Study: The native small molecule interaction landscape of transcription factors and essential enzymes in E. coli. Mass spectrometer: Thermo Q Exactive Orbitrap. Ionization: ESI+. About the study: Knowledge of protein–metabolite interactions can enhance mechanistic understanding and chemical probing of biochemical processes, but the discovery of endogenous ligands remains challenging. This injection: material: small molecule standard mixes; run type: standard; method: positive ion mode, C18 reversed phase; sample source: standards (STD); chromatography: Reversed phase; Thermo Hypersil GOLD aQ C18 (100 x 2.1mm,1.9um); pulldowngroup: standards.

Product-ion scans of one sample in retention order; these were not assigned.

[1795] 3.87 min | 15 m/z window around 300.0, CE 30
(51.9407 : 378)
(121.0284 : 531)
(208.8831 : 493)
(218.8683 : 908)
(219.8745 : 361)
(226.8932 : 1000)
(236.8778 : 622)
(254.8880 : 653)
(268.9041 : 433)
(293.1910 : 509)

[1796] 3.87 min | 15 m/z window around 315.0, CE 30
(51.9408 : 295)
(57.0707 : 302)
(91.0541 : 428)
(93.0371 : 275)
(121.0286 : 408)
(149.0234 : 300)
(226.8935 : 468)
(264.8725 : 334)
(282.8817 : 303)
(311.2004 : 1000)

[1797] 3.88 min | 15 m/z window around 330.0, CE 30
(93.0371 : 173)
(97.0648 : 159)
(121.0645 : 149)
(149.0232 : 200)
(292.0953 : 168)
(311.1995 : 113)
(320.0919 : 251)
(321.0982 : 190)
(329.2107 : 1000)
(330.2138 : 241)

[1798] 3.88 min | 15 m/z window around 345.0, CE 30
(93.0702 : 249)
(97.0651 : 544)
(105.0700 : 238)
(121.0648 : 1000)
(123.0804 : 509)
(145.1008 : 221)
(163.1116 : 248)
(293.1899 : 261)
(311.1997 : 329)
(329.2106 : 930)

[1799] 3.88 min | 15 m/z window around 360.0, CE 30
(69.0705 : 267)
(70.9585 : 331)
(72.9376 : 370)
(90.9481 : 387)
(93.0370 : 260)
(215.0361 : 1000)
(226.8930 : 500)
(233.0475 : 437)
(254.8894 : 348)
(308.8084 : 329)

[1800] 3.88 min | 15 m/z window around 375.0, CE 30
(226.8933 : 35)
(369.2027 : 1000)
(370.2060 : 267)
(371.2081 : 36)

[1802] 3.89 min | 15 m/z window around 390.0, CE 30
(57.0705 : 328)
(71.0861 : 264)
(97.0651 : 217)
(121.0649 : 224)
(123.0804 : 215)
(149.0231 : 1000)
(226.8938 : 212)
(262.0529 : 452)
(336.8030 : 237)
(371.2415 : 363)

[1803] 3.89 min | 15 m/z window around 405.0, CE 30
(51.9407 : 331)
(72.0814 : 464)
(72.9378 : 317)
(81.0704 : 340)
(84.0813 : 432)
(95.0858 : 369)
(112.1122 : 333)
(226.8932 : 420)
(336.8012 : 379)
(369.2020 : 1000)

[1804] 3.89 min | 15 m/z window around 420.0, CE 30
(57.0707 : 301)
(71.0862 : 1000)
(85.1017 : 604)
(91.7544 : 105)
(127.1481 : 221)
(149.0231 : 942)
(150.0263 : 110)
(275.1650 : 115)
(347.2222 : 110)
(418.1081 : 105)

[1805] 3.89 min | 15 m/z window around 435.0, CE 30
(56.9654 : 281)
(72.9376 : 218)
(84.9601 : 1000)
(95.0860 : 199)
(158.9743 : 203)
(194.9506 : 187)
(385.1661 : 226)
(401.1401 : 406)
(419.1518 : 205)
(431.2433 : 205)

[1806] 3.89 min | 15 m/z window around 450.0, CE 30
(158.9740 : 253)
(383.1291 : 186)
(401.1408 : 411)
(419.1523 : 160)
(421.1673 : 149)
(428.1335 : 1000)
(429.1362 : 249)
(445.1595 : 754)
(446.1636 : 247)
(447.1456 : 436)

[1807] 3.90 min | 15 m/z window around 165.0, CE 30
(56.9429 : 373)
(72.9377 : 631)
(84.9602 : 523)
(90.9481 : 1000)
(104.9636 : 978)
(108.9584 : 330)
(122.9739 : 845)
(132.9583 : 559)
(136.9530 : 211)
(150.9686 : 540)
